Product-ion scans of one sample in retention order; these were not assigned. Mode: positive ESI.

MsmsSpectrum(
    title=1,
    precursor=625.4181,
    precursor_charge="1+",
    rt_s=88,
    masses=[185.1596,183.1626,180.0947,147.1857,75.1003,74.0971],
    heights=[39,26,3,7,4,100]
)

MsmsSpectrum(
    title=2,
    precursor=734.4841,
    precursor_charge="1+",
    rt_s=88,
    masses=[185.1595,183.1624,147.1855,74.0971],
    heights=[53,51,13,100]
)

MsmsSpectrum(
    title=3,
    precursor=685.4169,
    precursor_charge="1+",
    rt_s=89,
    masses=[627.5341,532.3708,459.2785,330.2025,303.3190,235.2090,134.0520,133.0855,132.0549,89.0607,74.0971,57.0707],
    heights=[3,14,10,4,4,3,4,6,5,6,100,7]
)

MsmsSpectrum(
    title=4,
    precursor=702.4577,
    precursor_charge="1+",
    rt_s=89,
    masses=[328.3727,294.2247,292.2281,261.1650,224.8711,185.1597,183.1625,178.9154,151.9004,147.1853,74.0971,53.0354],
    heights=[3,4,4,4,3,18,96,3,3,14,100,4]
)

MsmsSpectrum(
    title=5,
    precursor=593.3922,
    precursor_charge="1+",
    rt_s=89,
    masses=[405.2022,303.3307,218.8360,213.2029,185.1597,183.1625,147.1857,74.0971],
    heights=[4,5,15,4,12,50,9,100]
)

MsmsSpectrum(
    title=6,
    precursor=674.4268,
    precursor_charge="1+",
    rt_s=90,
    masses=[592.0850,463.8714,449.4714,218.7740,185.1586,183.1626,147.1857,74.0971],
    heights=[5,5,5,25,15,83,11,100]
)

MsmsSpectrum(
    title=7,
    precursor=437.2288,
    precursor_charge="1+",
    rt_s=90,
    masses=[364.1390,346.1290,336.1074,318.0975,300.0859,274.1085,256.0972,246.0772,228.1016,228.0656,219.9115,206.1163,188.1070,180.1023,178.0861,74.0971,57.0705],
    heights=[25,9,9,100,6,23,29,12,7,27,8,6,20,4,12,38,5]
)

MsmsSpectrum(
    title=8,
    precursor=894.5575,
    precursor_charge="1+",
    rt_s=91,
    masses=[405.2868,403.2915,401.2957,303.3196,292.2315,185.1593,183.1624,147.1859,112.0768,89.9037,74.0971],
    heights=[8,24,19,11,8,32,100,18,4,4,86]
)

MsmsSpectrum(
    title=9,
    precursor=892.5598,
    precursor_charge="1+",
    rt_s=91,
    masses=[603.0829,403.2903,401.2930,298.8034,292.2278,219.1359,185.1588,183.1623,147.1853,74.0971],
    heights=[6,13,29,6,8,5,12,100,13,69]
)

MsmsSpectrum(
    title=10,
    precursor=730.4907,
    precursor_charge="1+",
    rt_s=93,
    masses=[292.2296,185.1594,183.1625,147.1856,74.0971],
    heights=[4,19,100,17,94]
)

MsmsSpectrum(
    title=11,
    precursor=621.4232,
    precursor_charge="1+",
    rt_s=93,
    masses=[185.1598,183.1624,147.1861,74.0971],
    heights=[11,45,7,100]
)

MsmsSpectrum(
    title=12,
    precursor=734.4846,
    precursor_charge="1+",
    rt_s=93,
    masses=[403.2870,303.3480,303.3161,288.9523,235.9691,217.2285,185.1598,184.1662,183.1624,148.1888,147.1861,103.0579,75.1005,74.0971,63.0495,55.0238],
    heights=[4,4,6,4,4,31,43,5,52,3,17,3,4,100,3,3]
)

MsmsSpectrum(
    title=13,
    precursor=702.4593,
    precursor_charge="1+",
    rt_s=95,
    masses=[455.1596,303.3450,292.2298,185.1597,183.1625,147.1859,74.0971],
    heights=[3,5,4,18,95,14,100]
)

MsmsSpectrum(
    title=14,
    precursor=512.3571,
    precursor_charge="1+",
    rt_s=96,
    masses=[303.3132,217.8187,185.1593,183.1628,147.1857,74.0972],
    heights=[4,19,8,25,7,100]
)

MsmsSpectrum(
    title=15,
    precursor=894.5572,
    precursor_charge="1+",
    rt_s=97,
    masses=[506.3289,456.1310,403.2932,401.2944,306.8521,303.3508,303.3166,292.2286,185.1595,183.1625,147.1852,74.0971,64.0899],
    heights=[4,4,21,17,4,6,4,6,32,100,17,85,3]
)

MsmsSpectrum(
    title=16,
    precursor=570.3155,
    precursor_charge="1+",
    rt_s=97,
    masses=[330.8753,308.7612,303.3497,303.3156,243.1186,217.1211,205.1453,183.1615,152.1172,134.0519,132.0552,96.0786,74.0971],
    heights=[7,6,8,10,7,7,7,7,6,27,100,13,72]
)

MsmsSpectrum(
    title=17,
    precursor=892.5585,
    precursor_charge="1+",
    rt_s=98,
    masses=[661.8195,403.2884,401.2931,303.3460,292.2281,248.7947,219.0044,218.9788,185.1595,183.1625,147.1859,74.0971],
    heights=[5,12,22,8,7,4,9,17,13,100,15,75]
)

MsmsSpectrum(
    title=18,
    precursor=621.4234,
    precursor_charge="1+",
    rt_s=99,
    masses=[185.1593,183.1625,147.1859,74.0971],
    heights=[12,55,12,100]
)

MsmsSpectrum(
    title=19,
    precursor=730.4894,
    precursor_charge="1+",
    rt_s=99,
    masses=[292.2282,218.0033,185.1596,183.1625,147.1857,74.0971],
    heights=[4,7,18,87,15,100]
)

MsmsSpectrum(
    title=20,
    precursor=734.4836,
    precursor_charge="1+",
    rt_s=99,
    masses=[253.1417,225.0912,185.1594,183.1626,147.1854,74.0971,54.8933],
    heights=[6,8,52,48,12,100,5]
)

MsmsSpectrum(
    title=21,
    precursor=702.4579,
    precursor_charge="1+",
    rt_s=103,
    masses=[303.3337,185.1594,183.1625,147.1854,132.0362,99.9156,74.0971],
    heights=[7,15,81,15,3,3,100]
)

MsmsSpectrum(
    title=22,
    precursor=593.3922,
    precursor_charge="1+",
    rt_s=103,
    masses=[366.8235,315.1142,303.3207,185.1596,183.1625,147.1863,110.0752,74.0971],
    heights=[4,3,5,11,45,9,3,100]
)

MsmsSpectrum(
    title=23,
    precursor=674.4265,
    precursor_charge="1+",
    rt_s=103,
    masses=[660.0157,525.1758,303.3233,185.1599,183.1625,147.1861,124.1259,94.9975,74.0971],
    heights=[5,5,14,14,81,13,5,5,100]
)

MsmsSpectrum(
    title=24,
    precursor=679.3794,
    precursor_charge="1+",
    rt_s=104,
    masses=[371.7664,352.1830,243.1166,241.1226,205.1445,185.1595,183.1625,154.9127,134.0519,132.0552,96.0791,74.0970],
    heights=[5,7,8,12,16,13,20,6,20,100,12,58]
)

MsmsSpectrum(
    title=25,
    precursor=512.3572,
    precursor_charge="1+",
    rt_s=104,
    masses=[411.0398,185.1595,183.1625,147.1858,109.8790,74.0971],
    heights=[3,12,34,9,3,100]
)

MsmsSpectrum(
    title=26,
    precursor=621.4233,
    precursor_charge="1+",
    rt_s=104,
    masses=[185.1594,183.1625,147.1857,74.0971],
    heights=[15,54,11,100]
)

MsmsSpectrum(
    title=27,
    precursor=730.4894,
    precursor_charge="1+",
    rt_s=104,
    masses=[292.2268,185.1593,183.1625,147.1858,74.0971],
    heights=[3,15,77,12,100]
)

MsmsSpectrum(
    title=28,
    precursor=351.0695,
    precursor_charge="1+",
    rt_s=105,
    masses=[351.0693,287.1089,205.0848,187.0982,173.0949],
    heights=[100,5,73,3,56]
)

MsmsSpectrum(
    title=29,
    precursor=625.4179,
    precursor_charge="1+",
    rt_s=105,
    masses=[303.3503,303.3158,185.1596,183.1622,147.1858,75.1001,74.0971],
    heights=[4,5,34,25,8,4,100]
)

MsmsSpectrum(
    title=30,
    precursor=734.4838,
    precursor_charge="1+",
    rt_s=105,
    masses=[303.3379,294.2239,185.1595,183.1625,147.1858,75.1005,74.0971],
    heights=[4,4,49,49,12,3,100]
)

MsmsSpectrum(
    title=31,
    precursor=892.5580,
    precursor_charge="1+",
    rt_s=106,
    masses=[571.4353,403.2890,401.2937,292.2285,195.9458,185.1589,183.1624,147.1853,74.0971,62.0683],
    heights=[5,14,26,6,4,16,100,13,68,4]
)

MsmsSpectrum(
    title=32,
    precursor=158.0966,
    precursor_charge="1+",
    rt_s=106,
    masses=[158.0965,148.0187,128.9512,125.0028,113.0600,106.9923,97.0081,78.9976,72.0814,55.9352],
    heights=[100,4,3,96,10,24,30,11,8,5]
)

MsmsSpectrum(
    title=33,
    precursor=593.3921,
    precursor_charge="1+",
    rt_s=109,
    masses=[474.2564,469.0305,303.3317,262.7838,185.1589,183.1622,147.1852,139.1394,74.0971],
    heights=[4,4,7,4,11,47,9,3,100]
)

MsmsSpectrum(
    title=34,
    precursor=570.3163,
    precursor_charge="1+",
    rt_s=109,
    masses=[303.3327,224.0015,205.1453,187.1091,183.1615,134.0524,132.0553,96.0786,74.0971],
    heights=[7,9,9,7,11,26,100,15,70]
)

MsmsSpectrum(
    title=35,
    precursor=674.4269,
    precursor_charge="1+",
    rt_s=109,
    masses=[490.7935,432.5303,375.7069,222.9348,220.8791,185.1590,183.1624,147.1854,120.8596,104.0157,74.0971,52.0307],
    heights=[5,5,5,5,18,14,77,14,5,5,100,5]
)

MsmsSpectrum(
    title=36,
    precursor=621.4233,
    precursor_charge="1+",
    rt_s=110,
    masses=[185.1595,183.1625,147.1855,74.0971],
    heights=[12,51,10,100]
)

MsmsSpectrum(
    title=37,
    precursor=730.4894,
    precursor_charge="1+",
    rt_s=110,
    masses=[292.2276,185.1595,183.1625,147.1857,74.0971],
    heights=[5,16,85,13,100]
)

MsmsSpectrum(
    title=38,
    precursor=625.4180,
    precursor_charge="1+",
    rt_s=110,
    masses=[185.1596,183.1630,147.1861,74.0971],
    heights=[38,27,8,100]
)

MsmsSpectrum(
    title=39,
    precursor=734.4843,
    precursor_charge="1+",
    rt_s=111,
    masses=[185.1595,184.1657,183.1625,147.1855,74.0971],
    heights=[53,3,50,15,100]
)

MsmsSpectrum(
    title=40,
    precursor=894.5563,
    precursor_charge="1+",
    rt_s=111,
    masses=[405.2865,403.2914,401.2947,303.3347,294.2246,292.2285,220.0940,217.2683,185.1593,183.1625,147.1855,76.1107,74.0971],
    heights=[5,16,21,6,6,7,10,5,33,100,15,4,85]
)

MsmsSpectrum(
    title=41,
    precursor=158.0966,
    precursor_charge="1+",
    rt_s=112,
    masses=[158.0966,148.0185,146.9614,125.0028,113.0599,106.9925,97.0081,78.9978,72.0815,55.9351],
    heights=[100,4,3,99,8,24,31,10,8,5]
)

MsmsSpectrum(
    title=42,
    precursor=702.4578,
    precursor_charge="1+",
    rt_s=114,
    masses=[403.2903,366.3546,307.7875,221.8849,185.1596,183.1624,147.1862,74.0971],
    heights=[3,3,4,6,16,85,14,100]
)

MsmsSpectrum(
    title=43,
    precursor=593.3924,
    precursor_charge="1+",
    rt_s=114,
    masses=[185.1599,183.1628,147.1859,84.0457,74.0971],
    heights=[13,58,10,3,100]
)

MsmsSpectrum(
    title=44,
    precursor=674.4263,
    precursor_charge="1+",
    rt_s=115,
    masses=[600.6890,185.1591,183.1624,157.1302,150.1761,147.1857,97.9677,87.1212,80.9416,74.0972],
    heights=[6,18,93,5,5,14,5,5,5,100]
)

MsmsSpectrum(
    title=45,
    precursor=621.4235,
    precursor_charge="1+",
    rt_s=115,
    masses=[185.1596,183.1625,147.1857,74.0971],
    heights=[14,58,10,100]
)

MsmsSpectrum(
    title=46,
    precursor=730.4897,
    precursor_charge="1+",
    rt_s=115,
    masses=[292.2281,185.1594,183.1625,147.1857,74.0971],
    heights=[4,18,86,14,100]
)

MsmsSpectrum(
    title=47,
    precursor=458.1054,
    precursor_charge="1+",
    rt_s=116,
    masses=[458.1051,414.1558,394.1494,303.3399,298.1306,266.1419,217.2465,217.2201,79.9463,74.0975,50.8997],
    heights=[100,5,4,7,25,33,8,17,3,4,4]
)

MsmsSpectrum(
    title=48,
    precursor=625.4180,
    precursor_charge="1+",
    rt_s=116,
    masses=[303.3469,235.7807,185.1596,183.1626,147.1853,74.0971],
    heights=[4,3,33,24,9,100]
)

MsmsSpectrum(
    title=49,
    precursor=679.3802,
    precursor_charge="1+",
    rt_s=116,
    masses=[352.1857,303.3211,243.1179,241.1209,205.1439,185.1593,183.1622,153.0721,147.1856,134.0521,132.0553,96.0790,74.0971],
    heights=[7,5,8,14,11,4,19,4,5,20,100,6,56]
)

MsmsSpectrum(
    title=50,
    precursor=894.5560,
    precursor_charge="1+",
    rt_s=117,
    masses=[548.9926,450.7804,403.2902,401.2936,294.2238,292.2293,185.1596,183.1623,164.8010,147.1858,142.1484,137.9806,74.0971],
    heights=[4,5,26,16,7,10,36,100,4,14,4,5,84]
)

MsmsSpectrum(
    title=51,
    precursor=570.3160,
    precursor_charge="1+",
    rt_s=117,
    masses=[434.0251,411.8990,303.3361,205.1434,183.1624,134.0524,132.0552,96.0786,74.0971,60.9557],
    heights=[6,6,10,6,12,20,100,11,78,5]
)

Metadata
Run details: run type: pooled QC
Dataset: ChemProp2-Xenobiotic Metabolism
Keywords: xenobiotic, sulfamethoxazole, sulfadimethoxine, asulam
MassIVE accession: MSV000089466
